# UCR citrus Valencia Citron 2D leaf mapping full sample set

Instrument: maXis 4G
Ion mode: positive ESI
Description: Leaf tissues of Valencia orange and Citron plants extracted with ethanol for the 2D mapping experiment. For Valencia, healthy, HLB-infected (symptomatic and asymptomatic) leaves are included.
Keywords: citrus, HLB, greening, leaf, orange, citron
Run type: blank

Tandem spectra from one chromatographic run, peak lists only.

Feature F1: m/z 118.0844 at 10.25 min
108.941=11 111.985=6 118.083=100

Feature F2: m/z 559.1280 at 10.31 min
83.021=5 97.062=7 167.143=5 209.949=6 223.060=11 356.086=9 372.104=6 408.934=3 424.943=4 429.752=4 448.005=9 511.982=4 559.134=100

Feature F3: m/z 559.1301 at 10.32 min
190.928=8 223.056=5 268.005=7 299.124=9 305.918=5 352.832=8 373.099=5 407.270=6 493.199=7 559.129=100

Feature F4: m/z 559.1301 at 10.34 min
223.049=6 300.069=7 355.005=8 356.068=5 357.067=7 374.068=6 410.724=10 494.869=9 500.826=5 512.132=8 518.355=7 529.057=5 532.500=8 559.127=100

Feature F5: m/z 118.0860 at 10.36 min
76.933=12 118.086=100

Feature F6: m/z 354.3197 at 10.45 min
113.072=11 141.109=9 161.100=12 163.121=10 277.244=13 294.902=10 311.011=13 313.291=14 314.296=14 331.305=100 332.311=12 333.306=9 343.895=18 352.363=9

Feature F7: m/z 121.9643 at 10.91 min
103.956=12 118.031=16 121.965=100

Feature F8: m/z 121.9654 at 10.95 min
80.926=10 121.965=100

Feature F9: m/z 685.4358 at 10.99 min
107.965=9 215.996=13 291.884=13 339.890=11 351.665=12 353.286=66 354.281=20 354.312=12 455.935=11 511.702=9 516.655=9 649.031=12 663.407=12 685.443=100

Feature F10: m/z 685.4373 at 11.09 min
352.694=8 353.281=33 354.293=11 397.437=5 427.837=5 440.210=8 497.305=6 530.792=8 556.877=9 579.132=7 588.080=9 652.133=9 685.444=100

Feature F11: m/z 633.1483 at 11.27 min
225.060=2 227.064=4 228.019=3 239.093=2 335.196=3 337.084=3 355.076=2 357.064=4 371.100=4 373.090=4 446.118=3 573.394=2 607.671=3 633.147=100

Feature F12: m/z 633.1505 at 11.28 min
146.919=4 168.039=3 195.981=3 207.038=3 224.070=3 225.030=3 266.995=4 288.019=3 355.071=3 372.099=7 373.094=5 593.945=3 631.445=4 633.150=100

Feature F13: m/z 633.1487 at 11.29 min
190.994=6 225.041=5 263.987=7 301.059=9 374.097=5 374.831=5 425.924=5 445.112=5 446.105=5 447.113=5 448.136=6 456.992=5 599.215=5 633.148=100

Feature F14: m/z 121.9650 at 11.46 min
95.058=8 121.965=100

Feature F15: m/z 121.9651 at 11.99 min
116.974=5 121.965=100

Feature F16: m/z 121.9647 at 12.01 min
100.945=2 121.966=100

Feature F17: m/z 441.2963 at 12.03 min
80.944=17 107.964=9 133.100=8 184.889=15 237.976=8 271.981=11 315.155=17 340.942=9 390.813=9 393.310=9 400.994=11 439.180=18 439.235=14 441.298=100

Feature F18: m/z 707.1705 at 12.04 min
218.030=4 249.978=7 249.993=7 307.798=5 326.952=4 371.098=8 372.089=4 377.214=6 430.086=5 432.081=4 442.290=4 484.706=5 579.360=4 707.167=100

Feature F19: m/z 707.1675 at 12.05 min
117.066=5 162.908=4 184.886=6 224.053=3 225.055=4 226.052=4 236.128=4 283.030=4 299.062=3 305.923=3 315.916=3 356.079=3 486.702=3 707.166=100

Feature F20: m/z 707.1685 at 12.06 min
170.053=2 217.042=2 223.063=4 283.052=2 284.025=2 287.011=4 299.053=3 302.061=2 356.065=3 374.107=3 446.126=2 447.119=3 557.056=2 707.169=100

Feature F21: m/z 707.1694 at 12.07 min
184.887=4 224.055=4 295.877=3 315.090=4 315.155=3 346.877=4 355.068=5 372.089=5 373.095=4 512.953=3 583.607=4 704.519=4 705.399=4 707.169=100

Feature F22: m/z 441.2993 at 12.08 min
85.098=5 123.051=6 149.023=4 184.878=4 213.109=5 253.916=4 272.888=4 315.160=11 332.959=6 380.774=4 386.178=4 400.799=6 418.236=5 441.298=100

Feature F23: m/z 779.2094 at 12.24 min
223.061=5 225.054=7 268.989=6 298.084=7 300.066=10 355.069=8 371.106=6 372.106=10 373.098=13 431.083=6 441.296=6 693.977=7 732.516=6 779.206=100

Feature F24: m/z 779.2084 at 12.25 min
168.038=8 297.099=12 356.068=8 360.010=7 371.099=7 372.105=11 372.855=7 373.099=10 441.300=11 624.723=7 693.987=12 694.978=7 777.223=6 779.212=100

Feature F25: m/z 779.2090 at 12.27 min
189.016=5 227.038=8 285.019=6 300.075=5 355.064=5 356.079=5 371.105=10 373.101=12 431.079=6 441.294=5 446.122=9 447.087=7 532.361=5 779.208=100

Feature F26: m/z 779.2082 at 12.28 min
224.063=9 297.065=5 299.064=5 300.063=5 302.067=5 356.073=6 359.043=10 371.093=6 372.106=5 373.097=14 374.093=7 693.984=5 777.498=5 779.209=100

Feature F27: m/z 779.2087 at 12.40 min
223.064=9 227.046=11 284.997=9 299.064=12 306.206=9 355.068=26 356.073=11 371.108=17 373.097=13 373.125=12 403.018=9 429.111=23 430.094=11 779.216=100

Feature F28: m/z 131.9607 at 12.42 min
83.048=10 104.934=10 121.965=100 131.962=22

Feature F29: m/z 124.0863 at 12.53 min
83.055=1 124.086=100

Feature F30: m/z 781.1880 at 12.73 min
299.060=4 350.811=4 355.077=4 359.074=4 372.114=5 373.100=8 375.074=6 430.107=4 447.116=7 588.570=4 696.472=4 778.233=4 779.513=5 781.189=100

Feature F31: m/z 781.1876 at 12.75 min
149.045=4 167.055=4 283.027=4 285.009=4 296.969=3 299.059=4 300.062=3 357.059=6 371.100=4 372.098=7 374.084=3 778.244=4 779.210=3 781.189=100

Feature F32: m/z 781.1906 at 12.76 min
226.043=6 274.919=7 282.043=8 289.093=6 302.805=6 372.089=13 447.124=12 449.968=6 693.963=9 693.991=12 737.023=6 749.469=6 777.211=6 781.188=100

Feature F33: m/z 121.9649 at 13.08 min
96.040=3 114.975=4 117.971=2 121.965=100

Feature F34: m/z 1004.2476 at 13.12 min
149.038=13 209.007=15 267.995=20 286.008=15 300.061=12 301.054=11 301.164=13 355.065=19 373.070=12 431.083=12 440.033=13 522.140=11 743.799=13 1004.241=100

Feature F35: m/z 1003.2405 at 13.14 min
283.032=15 283.044=16 285.009=43 286.026=12 355.068=13 358.061=14 359.014=12 360.027=15 371.099=27 372.098=11 373.097=25 446.132=13 505.109=14 1003.246=100

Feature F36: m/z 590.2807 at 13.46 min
219.089=5 319.044=6 331.157=5 345.064=6 347.057=7 533.216=13 533.255=6 534.215=6 535.222=11 549.254=100 550.257=22 551.257=43 552.262=9 587.547=29

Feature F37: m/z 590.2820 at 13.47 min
299.029=4 317.041=6 331.145=6 333.065=3 345.074=3 533.222=14 549.256=100 550.255=24 551.253=46 552.259=9 553.261=3 587.422=3 587.546=4 588.553=4

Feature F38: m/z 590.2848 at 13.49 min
181.042=12 190.896=9 220.103=17 239.112=11 371.191=10 517.196=10 533.222=23 549.252=100 549.306=9 550.263=17 551.266=30 552.270=15 587.544=47 588.558=20

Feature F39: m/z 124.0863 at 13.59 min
83.061=2 124.086=100

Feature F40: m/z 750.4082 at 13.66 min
176.125=4 207.013=4 331.150=6 333.069=6 387.211=6 487.197=4 521.220=5 693.345=12 694.365=5 709.384=100 710.386=32 711.377=47 711.535=5 712.378=12

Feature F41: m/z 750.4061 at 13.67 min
237.102=5 331.145=5 387.210=5 471.142=4 473.153=3 631.433=3 685.203=3 693.348=5 695.349=4 709.380=100 710.382=39 711.382=50 712.383=15 750.412=3

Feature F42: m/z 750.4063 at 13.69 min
331.146=5 335.065=4 387.203=3 431.117=4 489.192=3 637.298=4 639.284=3 693.357=8 694.362=3 709.379=100 710.386=33 710.444=4 711.381=35 712.384=13

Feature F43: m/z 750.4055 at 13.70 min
331.145=4 387.209=3 471.152=3 488.181=3 693.346=8 694.343=3 695.343=4 696.345=3 709.381=100 710.386=46 711.380=51 712.382=25 713.385=5 750.404=3

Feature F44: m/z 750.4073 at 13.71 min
219.092=4 331.148=5 387.207=6 487.175=3 489.170=2 693.351=12 694.357=5 695.347=6 709.201=2 709.382=100 709.463=2 710.383=32 711.380=42 712.382=14

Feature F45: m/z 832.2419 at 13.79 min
147.065=17 225.043=19 239.095=49 282.050=25 299.058=90 355.071=100 356.078=31 357.070=25 359.034=27 415.032=19 419.000=25 429.080=28 503.104=20 832.249=40

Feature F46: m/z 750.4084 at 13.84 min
80.946=18 317.044=12 331.149=9 355.058=8 361.926=9 437.222=9 653.319=8 655.322=10 695.345=16 709.303=8 709.383=100 710.389=26 711.384=29 712.372=23

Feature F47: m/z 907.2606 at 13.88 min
167.055=23 225.042=22 239.094=40 240.092=25 281.051=21 283.030=22 299.059=60 300.059=22 355.069=84 359.029=48 429.087=100 431.082=28 577.124=31 907.262=28

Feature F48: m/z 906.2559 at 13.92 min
167.055=20 221.071=21 239.097=69 281.052=22 285.008=22 299.060=55 300.063=22 355.067=100 356.061=31 357.055=22 359.023=32 360.030=22 429.087=95 430.092=30

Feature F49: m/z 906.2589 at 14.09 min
149.044=17 221.082=25 225.040=23 239.092=74 240.094=39 299.066=57 355.069=82 356.071=23 359.030=26 360.029=15 429.088=100 430.088=47 431.092=31 503.115=32

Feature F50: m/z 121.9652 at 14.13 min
108.069=2 121.964=100

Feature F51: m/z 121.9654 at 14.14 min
121.937=3 121.964=100 122.049=1 122.107=2

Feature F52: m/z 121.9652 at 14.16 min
100.947=2 121.965=100

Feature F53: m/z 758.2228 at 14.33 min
91.058=21 149.044=47 167.054=55 225.042=39 239.098=41 299.059=100 301.066=20 359.029=46 360.041=15 429.099=31 430.087=22 503.112=55 505.100=16 758.223=67

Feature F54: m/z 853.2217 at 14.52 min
233.071=8 286.849=9 300.946=8 317.871=23 343.003=9 359.034=9 383.909=9 643.888=14 645.940=11 678.362=10 784.930=8 808.000=16 851.526=9 853.225=100

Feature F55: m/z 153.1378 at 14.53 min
97.065=10 112.075=16 125.107=8 153.136=100

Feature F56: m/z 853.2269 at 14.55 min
195.965=7 217.959=11 223.064=6 263.957=6 362.023=6 408.939=11 417.784=6 540.867=6 694.846=10 706.343=7 713.868=7 760.404=7 823.805=8 853.228=100

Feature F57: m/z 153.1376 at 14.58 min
95.082=9 124.086=4 153.136=100

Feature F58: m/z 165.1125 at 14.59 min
81.043=6 83.058=16 84.043=9 106.062=6 107.058=6 124.074=14 125.089=11 126.080=7 129.953=10 137.074=6 142.129=9 148.082=14 149.081=7 165.110=100

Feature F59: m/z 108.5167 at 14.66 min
97.009=33 98.014=100 98.948=8

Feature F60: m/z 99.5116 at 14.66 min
74.938=2 79.000=7 79.995=3 80.940=1 88.004=17 89.002=9 94.938=1 97.008=100 97.048=1 97.059=1 98.007=32

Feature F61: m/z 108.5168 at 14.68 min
78.000=12 88.004=29 96.007=9 97.007=21 98.014=100 100.017=13 106.016=24

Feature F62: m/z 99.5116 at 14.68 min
78.998=4 88.004=57 88.061=2 89.001=25 89.085=2 90.001=3 93.001=4 93.957=2 96.006=3 97.009=100 97.132=2 97.975=2 98.007=46

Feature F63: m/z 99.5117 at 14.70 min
78.872=3 78.971=2 78.998=17 79.997=4 84.994=3 88.003=37 89.003=9 96.008=10 97.009=100 98.007=44

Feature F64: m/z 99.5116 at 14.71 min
77.998=15 81.941=5 85.023=10 87.003=87 88.003=50 88.023=41 88.999=19 90.949=15 93.954=9 96.008=56 96.907=5 97.008=100 97.029=31 98.006=45

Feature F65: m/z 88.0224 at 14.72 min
77.001=20 81.998=21 85.006=16 86.005=100

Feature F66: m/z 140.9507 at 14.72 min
87.937=4 96.973=4 106.942=8 111.969=6 113.963=20 116.971=5 117.947=6 124.048=4 128.949=8 131.055=7 131.974=18 132.961=4 133.952=5 140.950=100

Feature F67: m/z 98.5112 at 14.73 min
76.017=4 77.001=4 78.001=7 86.004=4 87.003=75 88.003=23 92.945=3 96.007=100 97.008=50

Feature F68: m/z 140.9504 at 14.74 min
90.947=5 108.960=4 111.943=6 111.965=4 113.964=20 114.947=5 118.942=4 118.971=4 127.934=4 128.951=7 130.966=6 131.971=5 135.955=4 140.950=100

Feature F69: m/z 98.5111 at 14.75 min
77.997=6 78.996=3 80.020=2 83.011=4 87.003=100 88.005=10 88.023=4 88.126=2 89.962=2 90.946=3 92.947=3 95.011=3 96.009=95 97.009=26

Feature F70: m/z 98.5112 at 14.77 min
76.997=2 77.996=6 78.999=1 81.965=1 85.022=2 86.005=3 86.888=3 87.003=100 88.003=4 88.021=3 88.950=2 90.942=2 96.009=65 97.009=17

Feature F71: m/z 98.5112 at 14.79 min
78.000=8 78.999=2 82.994=2 86.003=2 87.003=100 88.002=4 88.022=7 89.008=2 89.961=2 90.948=8 95.023=3 95.983=2 96.008=82 97.010=19

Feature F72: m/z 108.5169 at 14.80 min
77.997=13 86.004=4 87.004=93 87.071=3 95.012=9 96.009=100 97.013=6 97.029=11 97.086=3 99.012=6 99.034=3 99.949=2 105.015=17 106.032=20

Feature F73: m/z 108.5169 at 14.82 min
77.005=7 77.995=10 81.998=6 86.005=35 87.003=100 88.005=6 95.011=6 96.008=83 97.028=17 97.063=6 98.016=7 101.048=5 105.015=9 106.031=22

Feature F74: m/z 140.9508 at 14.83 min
82.018=12 84.935=9 90.947=22 96.973=10 97.971=10 98.980=9 100.943=12 102.945=10 106.032=11 108.957=17 113.962=16 117.940=9 130.962=17 140.949=100

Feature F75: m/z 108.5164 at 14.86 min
77.998=14 86.005=9 87.003=100 88.024=2 95.011=9 96.008=100 97.027=18 97.056=2 97.994=2 98.014=4 98.947=3 100.023=2 104.008=2 106.032=14

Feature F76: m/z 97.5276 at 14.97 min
78.000=8 86.007=6 87.003=100 87.083=2 88.004=8 88.999=2 89.939=2 90.948=8 92.004=2 96.009=47

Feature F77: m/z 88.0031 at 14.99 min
76.999=100 77.998=79 78.998=55 79.017=79 79.996=43 84.952=38 85.008=70 86.008=66 86.092=62 88.006=89

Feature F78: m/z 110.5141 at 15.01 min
77.999=7 81.940=2 86.007=4 87.004=100 89.001=2 89.942=2 90.004=2 90.947=3 92.051=2 96.008=36 97.010=6 99.950=4 105.013=2 106.014=4
